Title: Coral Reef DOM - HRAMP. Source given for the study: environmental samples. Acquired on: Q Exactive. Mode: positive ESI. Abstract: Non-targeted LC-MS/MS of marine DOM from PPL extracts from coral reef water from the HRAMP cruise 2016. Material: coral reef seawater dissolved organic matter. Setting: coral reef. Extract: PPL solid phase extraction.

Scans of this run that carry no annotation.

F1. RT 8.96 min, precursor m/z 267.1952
249.1849 (100) / 189.1638 (20) / 203.1795 (15) / 221.1904 (14) / 163.1484 (13)
147.1170 (11) / 133.1012 (10) / 161.1327 (8) / 177.1639 (7) / 107.0854 (7)
213.1635 (7) / 231.1750 (6) / 121.1014 (6) / 95.0856 (6) / 207.1741 (5)
267.1942 (4) / 165.1273 (4) / 81.0701 (4) / 191.1431 (3) / 135.1168 (3)
109.1012 (3) / 119.0856 (3)

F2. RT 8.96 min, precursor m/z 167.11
84.9599 (100) / 102.9703 (16) / 167.1068 (14) / 143.9969 (5) / 125.9863 (5)
120.9809 (4) / 151.0755 (2) / 149.0234 (1)

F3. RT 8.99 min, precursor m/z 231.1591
135.1169 (100) / 153.1275 (66) / 231.1590 (59) / 97.0649 (19) / 163.1119 (19)
107.0857 (19) / 93.0699 (17) / 81.0701 (14) / 121.1012 (14) / 95.0857 (12)
145.1012 (11) / 79.0543 (8) / 109.1013 (8) / 83.0857 (8) / 185.1539 (7)
111.0808 (6) / 111.1171 (6) / 217.1436 (6) / 181.1219 (5) / 85.0648 (5)
199.1326 (4) / 119.0854 (2)

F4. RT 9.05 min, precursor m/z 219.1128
158.0965 (100) / 173.1199 (87) / 172.1121 (52) / 219.1131 (15) / 157.0888 (10)
171.1043 (4) / 143.0728 (3) / 130.0652 (2) / 144.0806 (2) / 205.1096 (2)
174.0912 (2) / 156.0935 (1) / 156.0808 (1)

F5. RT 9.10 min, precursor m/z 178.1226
178.1227 (100) / 119.0492 (44) / 91.0543 (13) / 150.0268 (3) / 149.0235 (1)

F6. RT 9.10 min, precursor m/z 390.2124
373.1865 (100) / 187.0965 (90) / 111.0442 (49) / 129.0549 (19) / 169.0853 (18)
101.0598 (15) / 86.0966 (11) / 227.1288 (11) / 132.1020 (3) / 107.0858 (3)
133.1004 (3) / 109.1014 (3) / 362.2818 (3) / 245.1376 (3) / 132.9574 (3)

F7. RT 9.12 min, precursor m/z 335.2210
335.2203 (100) / 317.2109 (22) / 261.1480 (15) / 133.1009 (14) / 119.0852 (13)
81.0700 (12) / 161.0957 (12) / 243.1382 (11) / 109.1010 (10) / 121.1010 (10)
95.0855 (10) / 201.1271 (10) / 147.1167 (9) / 215.1435 (9) / 109.0648 (6)
151.0755 (6) / 233.1531 (6) / 123.0802 (6) / 173.1327 (6) / 145.1007 (5)
317.1760 (5) / 299.1982 (5)

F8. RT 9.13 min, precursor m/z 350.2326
301.1787 (100) / 133.1013 (47) / 119.0856 (41) / 333.1694 (39) / 217.1224 (37)
171.1169 (37) / 315.1966 (35) / 333.2060 (33) / 255.1751 (28) / 283.1691 (17)
231.1374 (16) / 181.0862 (15) / 161.0964 (14) / 107.0854 (13) / 222.1200 (12)
95.0854 (12) / 109.1012 (11) / 199.1115 (11) / 93.0700 (11) / 175.1118 (10)
189.1277 (10) / 121.1010 (10)

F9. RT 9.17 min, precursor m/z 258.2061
226.1803 (100) / 180.1748 (22) / 163.1482 (18) / 181.1588 (10) / 81.0701 (8)
173.1327 (8) / 107.0856 (7) / 95.0856 (7) / 83.0857 (6) / 208.1696 (5)
121.1013 (5) / 97.1013 (5) / 198.1852 (4) / 93.0699 (3) / 111.0805 (2)
258.2046 (2) / 97.0649 (2) / 124.1123 (2) / 131.0855 (2) / 109.1012 (2)
125.0963 (2) / 227.1647 (2)

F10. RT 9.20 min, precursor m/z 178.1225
178.1227 (100) / 119.0492 (43) / 91.0543 (12) / 150.0268 (2) / 88.0215 (1)

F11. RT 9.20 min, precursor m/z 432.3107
396.2901 (100) / 119.0855 (46) / 432.3099 (22) / 147.1168 (14) / 91.0542 (14)
414.2999 (11) / 95.0857 (10) / 189.1275 (10) / 136.1116 (5) / 107.0856 (5)
96.0809 (4) / 109.1012 (4) / 227.1429 (4) / 93.0699 (3) / 137.0963 (3)
157.1018 (3) / 277.2026 (3) / 244.1693 (3) / 145.1003 (2) / 89.0595 (2)

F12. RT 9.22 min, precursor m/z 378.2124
201.1121 (100) / 111.0441 (23) / 143.0703 (10) / 115.0754 (7) / 129.0546 (4)
161.0809 (3) / 169.0858 (3) / 83.0492 (3) / 97.0647 (2)

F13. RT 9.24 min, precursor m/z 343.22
313.1693 (100) / 343.2173 (88) / 327.1853 (40) / 328.1931 (27) / 287.1539 (4)
158.0964 (4) / 185.1074 (1) / 263.1543 (1) / 171.1042 (1) / 341.2015 (1)
203.0936 (1) / 301.1691 (1)

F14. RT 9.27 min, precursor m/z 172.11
157.0887 (100) / 172.1120 (46) / 130.0610 (2) / 148.9767 (2)

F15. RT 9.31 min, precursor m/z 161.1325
161.1326 (100) / 119.0856 (22) / 91.0543 (21) / 133.1012 (18) / 105.0700 (15)
146.1087 (2) / 81.0700 (1)

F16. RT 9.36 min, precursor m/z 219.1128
172.1121 (100) / 157.0887 (52) / 158.0964 (9) / 173.1196 (4) / 130.0650 (3)
178.1596 (2) / 131.0725 (2) / 219.1165 (2) / 144.0680 (2) / 144.0805 (1)
159.1170 (1) / 82.9445 (1) / 95.0848 (1)

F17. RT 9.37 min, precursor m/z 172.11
172.1119 (100) / 157.0885 (67) / 130.0611 (48) / 148.9768 (22) / 89.0709 (9)
130.9664 (8) / 89.9401 (4)

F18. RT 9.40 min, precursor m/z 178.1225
178.1227 (100) / 119.0492 (44) / 91.0543 (13) / 88.0216 (1) / 150.0269 (1)

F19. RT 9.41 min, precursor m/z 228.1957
95.0856 (100) / 175.1482 (78) / 109.1012 (63) / 81.0701 (38) / 83.0857 (37)
193.1587 (32) / 97.1012 (27) / 133.1012 (22) / 119.0855 (19) / 228.1957 (15)
93.0700 (12) / 151.1481 (12) / 147.1168 (11) / 111.0804 (9) / 211.1692 (9)
137.0961 (9) / 97.0648 (8) / 149.1325 (8) / 123.1167 (7) / 135.1167 (7)
107.0855 (7) / 105.0699 (6)

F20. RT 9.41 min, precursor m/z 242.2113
242.2113 (100) / 210.1850 (21) / 95.0854 (18) / 109.1011 (13) / 175.1481 (11)
83.0854 (9) / 81.0698 (9) / 225.1847 (8) / 93.0698 (8) / 119.0854 (4)
133.1007 (3) / 79.0546 (3) / 107.0858 (3) / 192.1747 (3) / 121.1013 (3)
111.0803 (3) / 147.1162 (2) / 228.1354 (2) / 149.1330 (2) / 99.9429 (2)
85.1009 (2) / 75.0484 (2)

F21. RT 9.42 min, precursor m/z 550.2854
201.1121 (100) / 187.0966 (93) / 111.0441 (35) / 387.2020 (30) / 373.1862 (20)
129.0545 (11) / 169.0862 (11) / 143.0704 (11) / 101.0597 (6) / 245.1383 (5)
115.0754 (4) / 83.0493 (4) / 227.1279 (4) / 161.0809 (2) / 147.0652 (2)
97.0650 (2) / 362.2227 (1)

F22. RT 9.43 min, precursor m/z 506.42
488.4100 (100) / 506.4203 (99) / 470.3991 (17) / 362.3068 (6) / 84.0808 (6)
452.3900 (4) / 91.0545 (2) / 334.3106 (2) / 81.0699 (2) / 93.0701 (2)
107.0855 (1) / 280.2281 (1) / 360.3273 (1) / 121.1023 (1) / 318.2782 (1)
95.0856 (1) / 79.0538 (1) / 256.2408 (1) / 250.2169 (1)

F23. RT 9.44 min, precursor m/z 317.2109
317.2125 (100) / 299.2001 (46) / 161.1327 (43) / 151.0757 (25) / 133.1010 (23)
107.0852 (23) / 121.1010 (22) / 119.0856 (21) / 147.1169 (21) / 105.0699 (20)
95.0854 (20) / 173.1320 (20) / 159.1169 (19) / 93.0700 (19) / 111.0441 (19)
281.1891 (19) / 81.0701 (18) / 83.0856 (18) / 109.1011 (18) / 171.1171 (17)
101.0600 (17) / 271.2059 (15)

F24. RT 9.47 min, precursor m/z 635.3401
635.3377 (100) / 553.2612 (33) / 509.2303 (19) / 226.9515 (10) / 458.5162 (7)
90.9770 (7) / 535.2397 (6) / 286.9413 (6) / 158.9650 (6)

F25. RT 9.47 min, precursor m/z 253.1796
197.1173 (100) / 253.1797 (46) / 95.0492 (14) / 191.1433 (11) / 135.0804 (9)
179.1064 (9) / 235.1699 (8) / 95.0855 (6) / 113.0597 (6) / 189.1638 (4)
119.0854 (4) / 81.0701 (4) / 109.1010 (3) / 133.1007 (2) / 137.0962 (2)
207.1746 (2) / 165.0914 (2) / 151.1119 (2) / 175.1482 (2) / 147.1166 (2)
111.0803 (2) / 149.1323 (2)

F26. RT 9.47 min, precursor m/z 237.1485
237.1484 (100) / 173.1324 (83) / 219.1384 (66) / 177.1273 (52) / 121.1012 (40)
191.1428 (29) / 133.1017 (27) / 107.0855 (26) / 123.1170 (26) / 159.1166 (23)
119.0854 (23) / 93.0700 (19) / 135.1169 (19) / 95.0854 (18) / 145.1010 (17)
201.1272 (16) / 99.0440 (15) / 219.1741 (15) / 149.1329 (15) / 131.0857 (12)
109.1012 (9) / 175.1486 (8)

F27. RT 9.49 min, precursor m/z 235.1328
235.1330 (100) / 179.0703 (68) / 217.1227 (15) / 161.0601 (11) / 175.1116 (6)
151.0755 (6) / 179.1065 (5) / 189.1270 (5) / 133.1011 (5) / 119.0856 (4)
175.0755 (4) / 162.0672 (3) / 93.0696 (3) / 123.0442 (3) / 147.1170 (3)
207.1379 (3) / 107.0853 (3) / 177.0911 (2) / 161.1328 (2) / 105.0701 (2)
217.1582 (2) / 193.0857 (2)

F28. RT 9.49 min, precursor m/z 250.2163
163.0279 (100) / 145.0173 (39) / 186.0437 (38) / 181.0385 (18) / 208.2062 (10)
127.0068 (9) / 168.0332 (8) / 250.2156 (5) / 135.1169 (4) / 204.0546 (4)
209.0600 (3) / 191.1798 (3) / 101.0596 (1) / 209.1899 (1) / 138.0913 (1)

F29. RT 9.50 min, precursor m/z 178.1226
178.1227 (100) / 119.0492 (45) / 91.0543 (10) / 88.0216 (1) / 150.0271 (1)

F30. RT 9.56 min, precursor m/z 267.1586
235.1332 (100) / 267.1566 (81) / 165.0910 (81) / 211.0968 (44) / 135.0802 (27)
175.1115 (27) / 95.0856 (23) / 161.0959 (20) / 193.1220 (19) / 109.1012 (19)
123.0805 (18) / 133.1008 (17) / 81.0700 (16) / 147.1167 (16) / 151.0750 (15)
249.1850 (15) / 179.0712 (13) / 207.1370 (10) / 107.0854 (10) / 189.1276 (9)
119.0851 (9) / 221.1543 (9)

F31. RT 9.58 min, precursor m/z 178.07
119.0492 (100) / 178.0686 (94) / 91.0543 (34) / 163.0454 (6) / 150.0267 (4)
88.0216 (2)

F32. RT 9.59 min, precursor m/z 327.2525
277.2158 (100) / 139.1118 (80) / 121.1013 (79) / 309.2418 (46) / 295.2267 (45)
217.1438 (43) / 113.0961 (39) / 95.0855 (37) / 85.1013 (36) / 81.0701 (34)
183.1382 (33) / 149.0964 (31) / 93.0698 (25) / 155.1066 (22) / 79.0544 (18)
99.0806 (17) / 141.1274 (17) / 131.0857 (17) / 107.0858 (16) / 97.1012 (16)
167.1066 (15) / 97.0650 (14)

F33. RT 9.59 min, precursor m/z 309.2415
277.2159 (100) / 309.2413 (62) / 99.0805 (27) / 151.1120 (23) / 81.0700 (19)
121.1010 (18) / 95.0856 (17) / 93.0700 (16) / 107.0856 (14) / 119.0854 (12)
109.1012 (11) / 133.1012 (10) / 125.0960 (10) / 291.1951 (10) / 135.1166 (9)
137.0962 (9) / 161.1327 (9) / 123.1167 (8) / 79.0544 (8) / 165.1278 (8)
147.1167 (8) / 179.1431 (8)

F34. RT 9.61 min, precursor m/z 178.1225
178.1227 (100) / 119.0492 (42) / 91.0543 (12) / 88.0218 (1)

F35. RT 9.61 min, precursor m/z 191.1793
135.1168 (100) / 107.0856 (51) / 121.1012 (34) / 119.0856 (31) / 93.0700 (25)
191.1794 (21) / 83.0857 (18) / 91.0543 (13) / 105.0700 (12) / 149.1326 (11)
133.1012 (7) / 79.0544 (7) / 120.0935 (6) / 109.1012 (5) / 95.0857 (4)
148.1249 (3) / 123.1172 (3) / 97.1012 (2) / 117.0699 (2) / 137.0962 (2)
109.0649 (2) / 95.0493 (2)

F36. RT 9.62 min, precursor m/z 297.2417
135.1168 (100) / 107.0856 (41) / 191.1798 (31) / 209.1898 (30) / 121.1011 (29)
109.1012 (26) / 93.0699 (21) / 95.0856 (17) / 111.0804 (15) / 83.0856 (15)
149.1322 (15) / 81.0700 (12) / 153.1270 (12) / 123.1170 (11) / 119.0853 (10)
137.1325 (9) / 297.2412 (8) / 97.0648 (5) / 97.1012 (5) / 133.1014 (5)
141.0912 (5) / 83.0492 (4)

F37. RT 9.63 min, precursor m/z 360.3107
135.1168 (100) / 191.1796 (51) / 95.0855 (31) / 107.0854 (28) / 121.1012 (21)
109.1009 (20) / 83.0856 (18) / 149.1326 (16) / 163.0754 (10) / 153.1272 (9)
132.0447 (7) / 209.1895 (5) / 284.0276 (5) / 211.1654 (4) / 89.8916 (4)
80.9319 (4) / 96.8900 (4)

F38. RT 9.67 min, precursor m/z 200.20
112.1201 (100) / 200.2008 (73) / 111.1169 (53) / 84.0889 (4) / 83.0856 (4)
114.0913 (3) / 85.1013 (2) / 158.1540 (2) / 144.1382 (1)

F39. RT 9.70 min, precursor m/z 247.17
124.0870 (100) / 247.1684 (11) / 148.0870 (4) / 165.1134 (3) / 163.1247 (2)
206.1404 (1) / 189.1140 (1) / 229.1589 (1)

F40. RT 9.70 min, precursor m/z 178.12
178.1226 (100) / 119.0492 (46) / 91.0543 (14) / 134.0965 (1) / 119.0856 (1)
176.1435 (1) / 88.0218 (1)

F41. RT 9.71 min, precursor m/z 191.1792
135.1169 (100) / 107.0856 (43) / 191.1797 (42) / 121.1012 (37) / 93.0699 (21)
149.1325 (18) / 133.1012 (16) / 119.0856 (15) / 91.0542 (15) / 105.0699 (15)
109.1013 (14) / 83.0855 (11) / 79.0543 (6) / 95.0855 (6) / 131.0853 (6)
145.1009 (6) / 167.9768 (5) / 120.0930 (3) / 116.9661 (3)

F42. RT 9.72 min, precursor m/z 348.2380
111.0440 (100) / 143.0703 (55) / 129.0545 (43) / 153.1275 (42) / 161.0811 (39)
115.0754 (34) / 135.1169 (21) / 101.0597 (21) / 185.1539 (19) / 281.1732 (15)
147.0656 (14) / 331.2127 (12) / 83.0494 (11) / 299.1834 (11) / 97.0647 (11)
171.1379 (10) / 117.0698 (9) / 295.1898 (6) / 313.2015 (6) / 91.0541 (5)
307.1874 (4) / 212.2374 (3)

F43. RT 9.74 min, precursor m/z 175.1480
175.1476 (100) / 119.0857 (74) / 133.1011 (56) / 105.0699 (32) / 147.1166 (16)
95.0854 (16) / 81.0700 (13) / 91.0543 (8) / 157.1013 (7) / 107.0852 (6)
93.0700 (6) / 131.0853 (4) / 107.0770 (3)

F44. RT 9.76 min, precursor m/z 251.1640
251.1639 (100) / 195.1016 (78) / 129.0699 (17) / 139.0388 (13) / 131.0854 (12)
219.1381 (8) / 95.0852 (8) / 233.1538 (8) / 105.0335 (4) / 91.0542 (4)
81.0700 (4) / 191.1433 (3) / 107.0852 (3) / 205.1591 (3) / 109.1010 (3)
173.1326 (3) / 119.0856 (3) / 117.0696 (3) / 177.1283 (3) / 177.0914 (3)
95.0483 (3) / 145.1006 (2)

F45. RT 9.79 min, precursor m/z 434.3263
112.1121 (100) / 434.3269 (74) / 416.3160 (24) / 398.3057 (4) / 93.0699 (3)
240.2684 (3) / 177.1273 (2) / 266.2113 (2) / 164.1438 (1)

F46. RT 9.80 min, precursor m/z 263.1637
263.1641 (100) / 207.1017 (50) / 203.1431 (22) / 161.0965 (15) / 175.1479 (14)
133.1012 (11) / 105.0699 (10) / 107.0855 (10) / 217.1589 (9) / 245.1546 (9)
231.1380 (8) / 145.1010 (5) / 179.1072 (5) / 119.0855 (5) / 81.0699 (5)
165.0909 (4) / 221.1171 (4) / 185.1328 (4) / 121.1011 (4) / 135.0803 (4)
95.0855 (4) / 147.1170 (4)

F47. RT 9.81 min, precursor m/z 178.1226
178.1226 (100) / 119.0492 (46) / 91.0543 (14) / 88.0218 (1)

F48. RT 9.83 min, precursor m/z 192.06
192.0575 (100) / 119.0492 (15) / 157.0888 (11) / 133.0648 (5) / 128.0193 (4)
105.0697 (1) / 100.0758 (1) / 165.0632 (1)

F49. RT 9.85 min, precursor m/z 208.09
172.1120 (100) / 157.0886 (46) / 208.0887 (38) / 130.0651 (5) / 144.0807 (2)
84.9597 (2) / 131.0729 (2) / 143.0730 (1) / 118.0650 (1)

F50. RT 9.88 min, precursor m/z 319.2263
233.1536 (100) / 319.2264 (97) / 261.1855 (58) / 301.2153 (57) / 95.0855 (40)
109.1011 (37) / 107.0855 (30) / 81.0699 (29) / 301.1786 (28) / 147.1164 (27)
93.0698 (26) / 121.1008 (25) / 119.0856 (24) / 165.1275 (15) / 161.1323 (14)
135.0802 (14) / 159.1169 (14) / 151.1117 (12) / 145.1015 (12) / 173.1320 (12)
133.1008 (12) / 131.0858 (12)

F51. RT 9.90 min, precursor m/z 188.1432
188.1433 (100) / 132.0808 (21) / 146.0965 (19) / 158.0964 (3) / 159.1042 (3)
145.0887 (2) / 144.0807 (2) / 173.1200 (2) / 118.0651 (2) / 160.1121 (1)
106.0651 (1) / 173.0836 (1) / 117.0573 (1) / 130.0650 (1) / 131.0730 (1)
95.0857 (1)

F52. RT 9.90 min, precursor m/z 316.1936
169.1046 (100) / 215.1103 (97) / 232.1366 (56) / 186.1311 (27) / 270.1888 (14)
127.0576 (13) / 135.1169 (8) / 157.1047 (7) / 102.0914 (6) / 187.1151 (5)
93.0699 (4) / 316.1942 (4) / 95.0855 (3) / 181.1224 (3) / 197.0992 (2)
113.0419 (2) / 85.0648 (1)

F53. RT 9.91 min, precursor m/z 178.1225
178.1226 (100) / 119.0492 (43) / 91.0543 (13) / 108.0811 (2) / 88.0218 (1)

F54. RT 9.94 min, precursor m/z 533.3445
533.3477 (100) / 515.3323 (14) / 497.3205 (6) / 351.1735 (3) / 319.2249 (3)
221.0506 (3) / 293.6786 (2)

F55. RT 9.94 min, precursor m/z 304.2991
304.2993 (100) / 91.0543 (41) / 212.2374 (25)

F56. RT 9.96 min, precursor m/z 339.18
339.1780 (100) / 107.0857 (6) / 91.0542 (5) / 109.1009 (5) / 135.1159 (5)
177.1270 (4) / 109.0648 (4) / 83.0862 (4) / 121.1012 (4) / 93.0695 (4)
81.0702 (4) / 151.0758 (4) / 197.1938 (4) / 321.3414 (3) / 141.0150 (3)
205.0973 (3) / 101.0602 (3)

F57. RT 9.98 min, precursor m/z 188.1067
160.1123 (100) / 188.1066 (12) / 118.0652 (11) / 145.0887 (10) / 173.0837 (5)
144.0808 (2) / 131.0730 (2) / 132.0813 (1) / 130.0654 (1) / 146.0965 (1)

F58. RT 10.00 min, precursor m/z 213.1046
157.0424 (100) / 213.1067 (51) / 156.0389 (49) / 145.0428 (7) / 129.0479 (4)
195.1308 (4) / 120.0762 (3) / 197.1111 (2) / 179.0998 (2) / 88.0758 (2)
119.0728 (2) / 131.0273 (2)

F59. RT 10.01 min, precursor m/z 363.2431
307.1800 (100) / 363.2438 (48) / 188.1070 (32) / 160.1122 (28) / 90.9767 (2)
289.1695 (2) / 134.0965 (2) / 158.9642 (1)

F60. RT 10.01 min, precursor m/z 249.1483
175.1118 (100) / 249.1485 (79) / 189.1274 (45) / 217.1224 (9) / 133.1012 (7)
119.0854 (6) / 161.0960 (5) / 147.1172 (5) / 149.0964 (5) / 105.0699 (4)
171.1170 (4) / 157.1014 (3) / 124.0870 (3) / 107.0854 (3) / 81.0336 (3)
136.0884 (3) / 147.0803 (3) / 162.0428 (2) / 135.0804 (2) / 161.1328 (2)
125.0900 (2) / 143.0853 (2)

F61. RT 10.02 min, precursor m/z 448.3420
112.1122 (100) / 448.3427 (99) / 430.3319 (55) / 412.3201 (13) / 164.1434 (4)
248.2014 (4) / 107.0856 (4) / 266.2116 (3) / 93.0701 (2) / 191.1432 (2)
79.0544 (1) / 284.2239 (1) / 142.1229 (1)

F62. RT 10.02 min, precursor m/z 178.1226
178.1226 (100) / 119.0492 (41) / 91.0542 (12) / 88.0215 (1)

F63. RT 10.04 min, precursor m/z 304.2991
304.2992 (100) / 91.0542 (42) / 212.2373 (25)
